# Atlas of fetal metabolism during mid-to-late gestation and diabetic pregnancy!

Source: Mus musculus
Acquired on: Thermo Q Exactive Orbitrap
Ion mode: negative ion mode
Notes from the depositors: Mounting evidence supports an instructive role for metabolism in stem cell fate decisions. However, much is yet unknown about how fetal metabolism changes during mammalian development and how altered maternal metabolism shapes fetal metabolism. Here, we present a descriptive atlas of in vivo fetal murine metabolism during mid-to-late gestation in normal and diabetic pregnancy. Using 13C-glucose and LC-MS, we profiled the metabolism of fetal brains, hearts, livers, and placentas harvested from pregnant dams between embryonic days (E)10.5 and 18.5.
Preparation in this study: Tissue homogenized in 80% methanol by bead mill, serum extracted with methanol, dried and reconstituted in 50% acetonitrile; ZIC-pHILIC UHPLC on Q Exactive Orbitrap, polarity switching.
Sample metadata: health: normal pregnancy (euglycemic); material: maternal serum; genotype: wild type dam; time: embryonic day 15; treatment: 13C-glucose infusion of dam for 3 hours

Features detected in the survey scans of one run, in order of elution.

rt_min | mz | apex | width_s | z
4.19 | 182.9691 | 7.6e4 | 41 | -
4.19 | 410.1546 | 6.2e4 | 25 | -
4.19 | 408.1392 | 6.1e4 | 28 | -
4.19 | 329.0375 | 5.7e4 | 19 | -
4.19 | 427.1333 | 4.1e4 | 22 | -
4.19 | 435.0871 | 4.1e4 | 19 | -
4.19 | 267.0585 | 4.1e4 | 16 | -
4.19 | 406.1445 | 3.5e4 | 19 | -
4.19 | 231.0667 | 3.4e4 | 22 | -
4.19 | 203.0697 | 3.0e4 | 19 | -
4.19 | 199.0266 | 2.8e4 | 32 | -
4.19 | 278.0693 | 2.5e4 | 35 | -
4.19 | 305.0862 | 2.3e4 | 22 | -
4.19 | 253.0849 | 2.2e4 | 34 | -
4.24 | 89.0119 | 6.1e5 | 25 | -
4.24 | 336.0708 | 4.1e5 | 51 | 1
4.24 | 89.0170 | 2.9e5 | 22 | -
4.24 | 89.0272 | 2.4e5 | 22 | -
4.24 | 90.0287 | 1.5e5 | 29 | -
4.24 | 239.0385 | 1.4e5 | 35 | -
4.24 | 243.0609 | 1.0e5 | 35 | -
4.24 | 192.0573 | 1.0e5 | 29 | -
4.24 | 174.0391 | 9.6e4 | 35 | -
4.24 | 161.0633 | 9.4e4 | 44 | -
4.24 | 236.0924 | 8.8e4 | 25 | -
4.24 | 188.0504 | 7.9e4 | 29 | -
4.24 | 103.0421 | 7.3e4 | 25 | -
4.24 | 160.0385 | 4.7e4 | 60 | -
4.24 | 238.0423 | 4.2e4 | 29 | -
4.24 | 425.1184 | 4.0e4 | 25 | -
4.24 | 299.1232 | 3.7e4 | 22 | -
4.24 | 148.0597 | 3.3e4 | 28 | -
4.24 | 249.1483 | 3.3e4 | 244 | -
4.24 | 178.0704 | 3.1e4 | 37 | -
4.29 | 90.0173 | 2.8e5 | 22 | -
4.29 | 100.9840 | 2.5e5 | 282 | -
4.29 | 71.0122 | 2.3e5 | 60 | -
4.29 | 92.0444 | 1.9e5 | 13 | -
4.29 | 197.0303 | 8.1e4 | 44 | -
4.29 | 154.0856 | 6.6e4 | 271 | -
4.29 | 93.0335 | 6.3e4 | 23 | -
4.29 | 232.0859 | 6.1e4 | 26 | -
4.29 | 93.0370 | 5.9e4 | 29 | -
4.29 | 328.0436 | 5.7e4 | 38 | -
4.29 | 216.0861 | 4.3e4 | 57 | -
4.29 | 377.1401 | 3.7e4 | 44 | -
4.29 | 238.0910 | 3.6e4 | 26 | -
4.29 | 137.0258 | 3.3e4 | 91 | -
4.29 | 165.0210 | 3.1e4 | 25 | -
4.29 | 350.1075 | 3.1e4 | 45 | -
4.29 | 188.9377 | 2.4e4 | 16 | -
4.35 | 92.0563 | 5.1e5 | 16 | -
4.35 | 250.0378 | 4.9e5 | 35 | 1
4.35 | 263.0218 | 3.2e5 | 25 | -
4.35 | 89.0181 | 2.7e5 | 35 | -
4.35 | 191.0538 | 2.6e5 | 29 | -
4.35 | 233.0823 | 2.5e5 | 29 | 1
4.35 | 192.0660 | 1.8e5 | 22 | -
4.35 | 188.0595 | 1.1e5 | 22 | -
4.35 | 239.0909 | 8.8e4 | 57 | -
4.35 | 94.0484 | 7.7e4 | 19 | -
4.35 | 103.0287 | 5.9e4 | 47 | -
4.35 | 340.0841 | 4.2e4 | 38 | -
4.35 | 162.0666 | 4.1e4 | 41 | -
4.35 | 241.1009 | 4.0e4 | 32 | -
4.35 | 225.0865 | 3.9e4 | 48 | -
4.35 | 184.9882 | 3.5e4 | 51 | -
4.35 | 317.0153 | 3.1e4 | 22 | -
4.35 | 244.1176 | 2.9e4 | 51 | -
4.35 | 117.0351 | 2.4e4 | 29 | -
4.40 | 288.9846 | 3.0e5 | 29 | -
4.40 | 270.9741 | 1.3e5 | 29 | -
4.40 | 291.9948 | 1.0e5 | 26 | -
4.40 | 162.0213 | 1.0e5 | 29 | -
4.40 | 192.0319 | 9.7e4 | 23 | -
4.40 | 142.0855 | 9.0e4 | 35 | -
4.40 | 115.0019 | 8.8e4 | 85 | -
4.40 | 287.9883 | 8.1e4 | 29 | -
4.40 | 358.1491 | 7.4e4 | 20 | -
4.40 | 223.0378 | 7.2e4 | 26 | -
4.40 | 190.0596 | 6.8e4 | 16 | -
4.40 | 273.9842 | 6.7e4 | 19 | -
4.40 | 187.0232 | 6.5e4 | 29 | -
4.40 | 167.0640 | 6.4e4 | 32 | -
4.40 | 236.0842 | 6.0e4 | 35 | -
4.40 | 164.0336 | 5.8e4 | 35 | -
4.40 | 269.1242 | 4.9e4 | 32 | -
4.40 | 192.9965 | 4.9e4 | 22 | -
4.40 | 358.0524 | 4.8e4 | 54 | -
4.40 | 149.0541 | 4.4e4 | 20 | -
4.40 | 167.0333 | 4.0e4 | 26 | -
4.40 | 269.9780 | 3.6e4 | 23 | -
4.40 | 94.9688 | 3.4e4 | 225 | -
4.40 | 310.1282 | 3.3e4 | 32 | -
4.40 | 247.0810 | 2.9e4 | 32 | -
4.40 | 267.1081 | 2.8e4 | 20 | -
4.40 | 243.0860 | 2.6e4 | 51 | -
4.45 | 226.0818 | 2.5e5 | 29 | -
4.45 | 170.9952 | 2.3e5 | 48 | -
4.45 | 130.0683 | 2.1e5 | 19 | -
4.45 | 291.0880 | 1.8e5 | 20 | -
4.45 | 130.1250 | 1.7e5 | 16 | -
4.45 | 168.0484 | 1.4e5 | 289 | -
4.45 | 387.0752 | 1.2e5 | 20 | -
4.45 | 230.1132 | 1.1e5 | 29 | -
4.45 | 78.9938 | 8.1e4 | 23 | -
4.45 | 174.0755 | 7.5e4 | 48 | -
4.45 | 110.0343 | 6.5e4 | 44 | -
4.45 | 154.0492 | 5.8e4 | 38 | -
4.45 | 294.0979 | 5.8e4 | 20 | -
4.45 | 118.0493 | 5.3e4 | 35 | -
4.45 | 194.0441 | 5.2e4 | 35 | -
4.45 | 191.0696 | 5.0e4 | 22 | -
4.45 | 242.1020 | 5.0e4 | 45 | -
4.45 | 253.1179 | 4.8e4 | 29 | -
4.45 | 381.2012 | 4.6e4 | 150 | -
4.45 | 290.0914 | 4.5e4 | 13 | -
4.45 | 213.1118 | 4.2e4 | 51 | -
4.45 | 89.0411 | 3.6e4 | 100 | -
4.45 | 193.0403 | 3.3e4 | 26 | -
4.45 | 185.0551 | 3.2e4 | 32 | -
4.45 | 211.0071 | 3.2e4 | 25 | -
4.45 | 158.0441 | 3.1e4 | 19 | -
4.45 | 95.0036 | 2.6e4 | 60 | -
4.45 | 170.0443 | 2.5e4 | 29 | -
4.51 | 169.0965 | 5.4e5 | 38 | 1
4.51 | 89.0261 | 5.2e5 | 38 | -
4.51 | 89.0150 | 3.4e5 | 16 | -
4.51 | 324.1647 | 2.8e5 | 19 | -
4.51 | 130.1012 | 2.6e5 | 29 | -
4.51 | 172.9563 | 2.1e5 | 32 | -
4.51 | 130.0907 | 1.5e5 | 29 | -
4.51 | 219.0759 | 1.5e5 | 26 | 1
4.51 | 130.0898 | 1.1e5 | 22 | -
4.51 | 184.0599 | 9.9e4 | 32 | -
4.51 | 74.0232 | 9.5e4 | 54 | -
4.51 | 304.0510 | 8.5e4 | 19 | -
4.51 | 131.0826 | 8.3e4 | 38 | -
4.51 | 175.0596 | 7.6e4 | 35 | -
4.51 | 347.1095 | 7.3e4 | 23 | -
4.51 | 294.9918 | 7.2e4 | 26 | -
4.51 | 253.0371 | 7.0e4 | 19 | -
4.51 | 181.0160 | 6.8e4 | 19 | -
4.51 | 238.1071 | 6.6e4 | 159 | -
4.51 | 135.0296 | 6.6e4 | 26 | -
4.51 | 145.0124 | 6.0e4 | 35 | -
4.51 | 243.1224 | 6.0e4 | 38 | -
4.51 | 215.0524 | 5.7e4 | 26 | -
4.51 | 170.0782 | 5.5e4 | 29 | -
4.51 | 376.1707 | 5.4e4 | 13 | -
4.51 | 155.0445 | 5.4e4 | 29 | -
4.51 | 291.0391 | 5.3e4 | 22 | -
4.51 | 229.0469 | 5.3e4 | 16 | -
4.51 | 205.0894 | 5.0e4 | 26 | -
4.51 | 144.0437 | 4.9e4 | 16 | -
4.51 | 130.0935 | 4.8e4 | 32 | -
4.51 | 253.0916 | 4.8e4 | 19 | -
4.51 | 235.0380 | 4.7e4 | 16 | -
4.51 | 93.0161 | 4.7e4 | 268 | -
4.51 | 215.0658 | 4.6e4 | 51 | -
4.51 | 236.0761 | 4.3e4 | 19 | -
4.51 | 375.0208 | 4.1e4 | 16 | -
4.51 | 220.0605 | 3.7e4 | 16 | -
4.51 | 245.1381 | 3.3e4 | 54 | -
4.51 | 102.0365 | 3.0e4 | 135 | -
4.51 | 409.1119 | 2.8e4 | 29 | -
4.56 | 207.0759 | 2.8e5 | 16 | -
4.56 | 161.0438 | 2.5e5 | 32 | -
4.56 | 197.0204 | 2.3e5 | 19 | -
4.56 | 202.1069 | 2.2e5 | 38 | -
4.56 | 92.0567 | 2.0e5 | 9 | -
4.56 | 158.1169 | 1.8e5 | 29 | -
4.56 | 159.0282 | 1.3e5 | 26 | -
4.56 | 169.0159 | 1.0e5 | 16 | -
4.56 | 270.1005 | 8.6e4 | 19 | -
4.56 | 348.0896 | 8.5e4 | 26 | -
4.56 | 151.0054 | 7.5e4 | 22 | -
4.56 | 217.0509 | 7.3e4 | 22 | -
4.56 | 144.9737 | 7.3e4 | 51 | -
4.56 | 393.0703 | 7.1e4 | 32 | -
4.56 | 292.1026 | 7.0e4 | 26 | -
4.56 | 237.0896 | 6.6e4 | 48 | -
4.56 | 247.0921 | 5.8e4 | 32 | -
4.56 | 159.0758 | 5.4e4 | 19 | -
4.56 | 347.1441 | 5.0e4 | 16 | -
4.56 | 154.9456 | 4.8e4 | 35 | -
4.56 | 146.0230 | 4.6e4 | 268 | -
4.56 | 226.0738 | 4.5e4 | 16 | -
4.56 | 199.0903 | 3.7e4 | 19 | -
4.56 | 154.0605 | 3.7e4 | 22 | -
4.56 | 231.0972 | 3.5e4 | 42 | -
4.56 | 363.1756 | 3.1e4 | 16 | -
4.56 | 142.9944 | 3.1e4 | 22 | -
4.56 | 217.0702 | 3.1e4 | 16 | -
4.56 | 282.0969 | 3.0e4 | 19 | -
4.56 | 280.0823 | 2.9e4 | 26 | -
4.56 | 141.0177 | 2.7e4 | 25 | -
4.56 | 239.0658 | 2.6e4 | 32 | -
4.56 | 246.9603 | 2.4e4 | 47 | -
4.56 | 386.1800 | 2.0e4 | 23 | -
